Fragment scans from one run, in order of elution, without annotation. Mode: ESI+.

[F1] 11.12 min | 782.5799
Main peaks [> 20 %] | 782.5793; 184.0760; 125.0018; 86.0982
Other peaks [≤ 20 %] | 98.9860; 71.0747; 60.0825

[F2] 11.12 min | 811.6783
Main peaks [> 20 %] | 184.0760; 125.0018; 86.0982
Other peaks [≤ 20 %] | 185.0795; 98.9860; 71.0747; 60.0824

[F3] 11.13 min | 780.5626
Main peaks [> 20 %] | 780.5618; 184.0759; 146.9838; 86.0982
Other peaks [≤ 20 %] | 597.4949; 575.5102; 125.0017; 123.1184; 109.1030; 95.0874; 93.0718; 85.1029; 83.0873; 81.0716; 79.0560; 71.0872; 71.0747; 69.0715; 67.0559; 60.0824; 57.0715; 55.0558

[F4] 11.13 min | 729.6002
Main peaks [> 20 %] | 729.5997; 184.0759; 125.0017; 86.0982
Other peaks [≤ 20 %] | 104.1088; 71.0746; 60.0824

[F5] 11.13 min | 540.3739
Main peaks [> 20 %] | 540.3734; 184.0759; 125.0017; 104.1089; 86.0982
Other peaks [≤ 20 %] | 71.0746; 60.0824

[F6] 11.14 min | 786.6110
Main peaks [> 20 %] | 786.6082; 184.0759; 125.0017; 86.0982
Other peaks [≤ 20 %] | 185.0794; 98.9860; 71.0747; 60.0824

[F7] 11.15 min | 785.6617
Main peaks [> 20 %] | 184.0760; 125.0018; 86.0982
Other peaks [≤ 20 %] | 185.0795; 98.9859; 87.1015; 71.0747; 60.0824

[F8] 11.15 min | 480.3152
Main peaks [> 20 %] | 480.3141; 462.3041; 339.2939
Other peaks [≤ 20 %] | 308.2985; 155.0128; 135.1189; 121.1034; 109.1030; 98.9859; 97.1030; 95.0873; 93.0716; 86.0982; 83.0873; 81.0717; 71.0870; 69.0716; 67.0559; 62.0617; 57.0716; 57.0352; 55.0559

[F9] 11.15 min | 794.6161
Main peaks [> 20 %] | 794.6154; 184.0759; 125.0017; 86.0982
Other peaks [≤ 20 %] | 104.1089; 98.9860; 71.0747; 60.0824

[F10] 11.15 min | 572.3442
Main peaks [> 20 %] | 572.3435; 76.0233
Other peaks [≤ 20 %] | 443.2984; 425.2889; 233.0626; 184.0756; 179.0509; 170.0294; 162.0241; 144.0135; 142.0340; 130.0517; 116.0183; 95.0874; 86.0982; 84.0462; 83.0873; 81.0717; 69.0716; 67.0559; 58.9966; 55.0559

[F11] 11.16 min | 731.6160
Main peaks [> 20 %] | 731.6158; 184.0759; 125.0017; 86.0982
Other peaks [≤ 20 %] | 104.1088; 71.0746; 60.0824

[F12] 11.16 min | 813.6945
Main peaks [> 20 %] | 813.7039; 184.0759; 125.0017; 86.0982
Other peaks [≤ 20 %] | 185.0795; 104.1088; 98.9860; 71.0746; 60.0824

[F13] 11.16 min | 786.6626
Main peaks [> 20 %] | 184.0759; 125.0017; 86.0982
Other peaks [≤ 20 %] | 185.0795; 98.9860; 71.0747; 60.0824

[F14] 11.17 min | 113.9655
Main peaks [> 20 %] | 91.0027; 90.9496; 86.0730; 72.9389; 68.0512
Other peaks [≤ 20 %] | 113.9656; 109.8714; 108.9600; 104.0838; 100.0080; 86.0620; 83.0872; 72.0825; 72.0461; 70.0670; 58.0666

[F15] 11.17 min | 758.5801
Main peaks [> 20 %] | 758.5789; 184.0759; 125.0017; 86.0982
Other peaks [≤ 20 %] | 98.9860; 71.0747; 60.0824

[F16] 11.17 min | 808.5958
Main peaks [> 20 %] | 808.5938; 184.0759; 125.0017; 86.0982
Other peaks [≤ 20 %] | 146.9838; 98.9861; 71.0747; 60.0824

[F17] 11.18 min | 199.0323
Main peaks [> 20 %] | 176.0158; 158.0050; 125.0044; 106.9938; 97.0094; 74.0981
Other peaks [≤ 20 %] | 199.0321; 176.9740; 169.9798; 158.9633; 153.9585; 148.0205; 146.9633; 135.9473; 130.0100; 128.9527; 100.0775; 78.9987; 55.9360

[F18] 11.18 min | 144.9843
Main peaks [> 20 %] | 144.9841; 121.9681; 99.0459; 62.9307
Other peaks [≤ 20 %] | 127.0409; 103.9573; 71.0508

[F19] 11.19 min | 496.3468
Main peaks [> 20 %] | 496.3463; 184.0759; 104.1089; 86.0982
Other peaks [≤ 20 %] | 478.3343; 125.0017; 71.0747; 60.0824; 57.0714

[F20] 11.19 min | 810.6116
Main peaks [> 20 %] | 810.6105; 184.0759; 125.0017; 86.0982
Other peaks [≤ 20 %] | 98.9860; 71.0746; 60.0824

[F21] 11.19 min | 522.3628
Main peaks [> 20 %] | 522.3624; 184.0759; 125.0017; 86.0982
Other peaks [≤ 20 %] | 104.1088; 60.0824

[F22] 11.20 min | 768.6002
Main peaks [> 20 %] | 768.5967; 184.0760; 125.0017; 86.0982
Other peaks [≤ 20 %] | 627.5431; 104.1088; 98.9860; 71.0746; 60.0824; 57.0715

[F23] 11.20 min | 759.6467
Main peaks [> 20 %] | 184.0759; 125.0017; 86.0982
Other peaks [≤ 20 %] | 185.0794; 87.1015; 71.0746; 60.0824

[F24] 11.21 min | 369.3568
Main peaks [> 20 %] | 369.3564; 147.1189
Other peaks [≤ 20 %] | 175.1506; 161.1348; 149.1343; 135.1186; 133.1030; 123.1186; 121.1031; 119.0873; 109.1030; 107.0874; 105.0717; 97.1030; 95.0873; 93.0717; 83.0873; 81.0716; 69.0716; 67.0559; 57.0715; 55.0558

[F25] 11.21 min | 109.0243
Main peaks [> 20 %] | 87.0058; 86.0082
Other peaks [≤ 20 %] | 109.0242; 98.0152; 96.0113; 95.0135; 77.0028; 74.9993; 67.0560

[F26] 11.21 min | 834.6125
Main peaks [> 20 %] | 834.6103; 184.0759; 125.0017; 86.0982
Other peaks [≤ 20 %] | 104.1089; 98.9860; 71.0747; 60.0824

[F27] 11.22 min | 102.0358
Main peaks [> 20 %] | 85.0302
Other peaks [≤ 20 %] | 87.0696; 84.0462; 79.0196; 74.0618; 61.0413; 60.0461; 58.0667; 57.0351; 56.9664; 56.0511

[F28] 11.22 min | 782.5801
Main peaks [> 20 %] | 782.5793; 184.0760; 125.0018; 86.0982
Other peaks [≤ 20 %] | 98.9860; 71.0746; 60.0825

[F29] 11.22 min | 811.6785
Main peaks [> 20 %] | 184.0760; 125.0018; 86.0983
Other peaks [≤ 20 %] | 185.0795; 98.9860; 71.0747; 60.0825

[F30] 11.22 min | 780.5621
Main peaks [> 20 %] | 780.5623; 184.0759; 146.9838; 86.0982
Other peaks [≤ 20 %] | 597.4902; 575.5118; 125.0018; 109.1032; 95.0874; 93.0719; 85.1029; 83.0873; 81.0717; 79.0560; 71.0873; 71.0747; 69.0716; 67.0559; 60.0825; 57.0715; 56.0511; 55.0559

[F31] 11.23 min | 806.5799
Main peaks [> 20 %] | 806.5778; 184.0759; 125.0017; 86.0983
Other peaks [≤ 20 %] | 146.9839; 104.1088; 98.9861; 71.0746; 60.0824

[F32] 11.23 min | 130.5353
Main peaks [> 20 %] | 120.0254; 108.0247; 97.0095; 85.0086; 84.0826; 84.0462
Other peaks [≤ 20 %] | 128.9529; 126.9739; 125.9628; 111.0220; 94.0137; 93.0383; 88.0059; 86.0619; 85.0860; 85.0666; 78.9987; 72.0825; 70.0668; 67.9366; 67.0560; 56.0510

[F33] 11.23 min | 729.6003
Main peaks [> 20 %] | 729.5994; 184.0759; 125.0017; 86.0982
Other peaks [≤ 20 %] | 104.1088; 71.0746; 60.0824

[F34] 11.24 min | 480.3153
Main peaks [> 20 %] | 480.3147; 462.3037; 339.2937
Other peaks [≤ 20 %] | 419.2607; 308.2987; 155.0121; 135.1183; 121.1032; 109.1032; 98.9860; 97.1031; 95.0873; 93.0716; 83.0873; 81.0716; 79.0559; 69.0715; 67.0559; 62.0617; 57.0714; 57.0350; 55.0559

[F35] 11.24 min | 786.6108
Main peaks [> 20 %] | 786.6080; 184.0759; 125.0017; 86.0982
Other peaks [≤ 20 %] | 71.0747; 60.0824

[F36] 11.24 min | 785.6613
Main peaks [> 20 %] | 184.0759; 125.0017; 86.0982
Other peaks [≤ 20 %] | 185.0794; 98.9860; 87.1014; 71.0747; 60.0824

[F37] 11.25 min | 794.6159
Main peaks [> 20 %] | 794.6154; 184.0759; 125.0017; 86.0982
Other peaks [≤ 20 %] | 104.1089; 71.0747; 60.0824

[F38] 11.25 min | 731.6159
Main peaks [> 20 %] | 731.6156; 184.0759; 125.0017; 86.0982
Other peaks [≤ 20 %] | 71.0747; 60.0824

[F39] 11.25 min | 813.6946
Main peaks [> 20 %] | 813.7045; 184.0760; 125.0017; 86.0982
Other peaks [≤ 20 %] | 185.0795; 104.1088; 71.0746; 60.0824

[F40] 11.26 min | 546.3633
Main peaks [> 20 %] | 546.3626; 184.0759; 125.0018; 104.1089; 86.0983
Other peaks [≤ 20 %] | 98.9861; 71.0747; 60.0824

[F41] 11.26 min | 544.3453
Main peaks [> 20 %] | 544.3447; 104.1089
Other peaks [≤ 20 %] | 485.2702; 339.2936; 184.0761; 146.9838; 86.0982; 83.0872; 71.0746; 69.0716; 60.0824; 55.0559

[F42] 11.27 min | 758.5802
Main peaks [> 20 %] | 758.5790; 184.0759; 125.0017; 86.0982
Other peaks [≤ 20 %] | 71.0746; 60.0824

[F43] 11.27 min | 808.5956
Main peaks [> 20 %] | 808.5940; 184.0759; 125.0017; 86.0982
Other peaks [≤ 20 %] | 146.9837; 104.1089; 98.9859; 71.0747; 60.0824

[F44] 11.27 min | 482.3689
Main peaks [> 20 %] | 482.3684; 184.0759; 104.1089; 86.0982
Other peaks [≤ 20 %] | 125.0017; 71.0747; 60.0824

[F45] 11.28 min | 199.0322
Main peaks [> 20 %] | 176.0159; 158.0050; 125.0045; 106.9938; 97.0095; 74.0982
Other peaks [≤ 20 %] | 176.9741; 169.9797; 158.9636; 153.9585; 148.0205; 146.9633; 135.9474; 130.0099; 128.9528; 120.0253; 100.0775; 88.9701; 78.9988; 55.9360

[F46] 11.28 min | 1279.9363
Main peaks [> 20 %] | 1279.9360; 184.0760; 125.0018; 104.1089; 86.0982
Other peaks [≤ 20 %] | 98.9860; 71.0747; 60.0824

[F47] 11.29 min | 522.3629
Main peaks [> 20 %] | 522.3625; 184.0759; 125.0017; 104.1089; 86.0982
Other peaks [≤ 20 %] | 98.9860; 71.0747; 60.0824

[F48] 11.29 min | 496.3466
Main peaks [> 20 %] | 496.3463; 184.0759; 125.0018; 104.1089; 86.0982
Other peaks [≤ 20 %] | 478.3351; 71.0747; 60.0824; 57.0715

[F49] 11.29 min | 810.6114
Main peaks [> 20 %] | 810.6104; 184.0759; 125.0017; 86.0982
Other peaks [≤ 20 %] | 104.1088; 98.9859; 71.0747; 60.0824

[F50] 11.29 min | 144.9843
Main peaks [> 20 %] | 121.9681; 99.0459; 62.9307
Other peaks [≤ 20 %] | 144.9842; 127.0410; 103.9574; 71.0509

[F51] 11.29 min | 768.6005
Main peaks [> 20 %] | 768.5970; 184.0759; 125.0017; 86.0982
Other peaks [≤ 20 %] | 627.5427; 104.1089; 71.0746; 60.0824

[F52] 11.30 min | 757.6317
Main peaks [> 20 %] | 757.6374; 184.0759; 125.0017; 86.0982
Other peaks [≤ 20 %] | 104.1088; 98.9860; 71.0747; 60.0824

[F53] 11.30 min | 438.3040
Main peaks [> 20 %] | 438.3035; 266.2877
Other peaks [≤ 20 %] | 420.2918; 364.2658; 284.2985; 155.0126; 98.9861; 84.0825; 83.0873; 81.0716; 69.0715; 67.0559; 58.0667; 57.0714; 56.0511; 55.0557

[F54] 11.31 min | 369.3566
Main peaks [> 20 %] | 369.3563; 161.1348; 147.1187; 95.0873; 81.0716
Other peaks [≤ 20 %] | 175.1503; 149.1348; 135.1188; 133.1031; 123.1189; 121.1030; 119.0876; 109.1031; 107.0875; 105.0717; 93.0716; 91.0560; 83.0873; 69.0716; 67.0559; 57.0715; 55.0558

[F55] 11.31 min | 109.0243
Main peaks [> 20 %] | 87.0058; 86.0082
Other peaks [≤ 20 %] | 109.0244; 98.0153; 96.0111; 95.0135; 78.0005; 77.0027; 74.9993; 67.0559

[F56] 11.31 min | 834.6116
Main peaks [> 20 %] | 834.6107; 184.0759; 125.0017; 86.0982
Other peaks [≤ 20 %] | 104.1089; 98.9860; 71.0746; 60.0824

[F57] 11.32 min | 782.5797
Main peaks [> 20 %] | 782.5791; 184.0759; 125.0017; 86.0982
Other peaks [≤ 20 %] | 98.9859; 71.0746; 60.0824

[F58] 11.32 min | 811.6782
Main peaks [> 20 %] | 184.0759; 125.0017; 86.0982
Other peaks [≤ 20 %] | 185.0794; 104.1088; 98.9859; 71.0747; 60.0824

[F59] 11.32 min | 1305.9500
Main peaks [> 20 %] | 1305.9484; 184.0759; 125.0017; 104.1088; 86.0982
Other peaks [≤ 20 %] | 185.0793; 98.9859; 71.0746; 60.0824

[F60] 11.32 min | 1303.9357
Main peaks [> 20 %] | 1303.9351; 184.0759; 125.0017; 104.1088; 86.0982
Other peaks [≤ 20 %] | 98.9860; 71.0746; 60.0824

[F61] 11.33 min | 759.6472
Main peaks [> 20 %] | 184.0759; 125.0017; 86.0982
Other peaks [≤ 20 %] | 185.0794; 98.9859; 87.1014; 71.0746; 60.0824

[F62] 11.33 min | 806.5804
Main peaks [> 20 %] | 806.5781; 184.0759; 125.0017; 86.0982
Other peaks [≤ 20 %] | 146.9837; 104.1088; 98.9858; 71.0746; 60.0824

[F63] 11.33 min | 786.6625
Main peaks [> 20 %] | 184.0759; 125.0017; 86.0982
Other peaks [≤ 20 %] | 185.0794; 98.9860; 71.0746; 60.0824

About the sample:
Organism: Homo sapiens
Study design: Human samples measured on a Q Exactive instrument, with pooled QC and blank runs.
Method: Q Exactive
Study: data grenoble-08-06-2020-blabla
Repository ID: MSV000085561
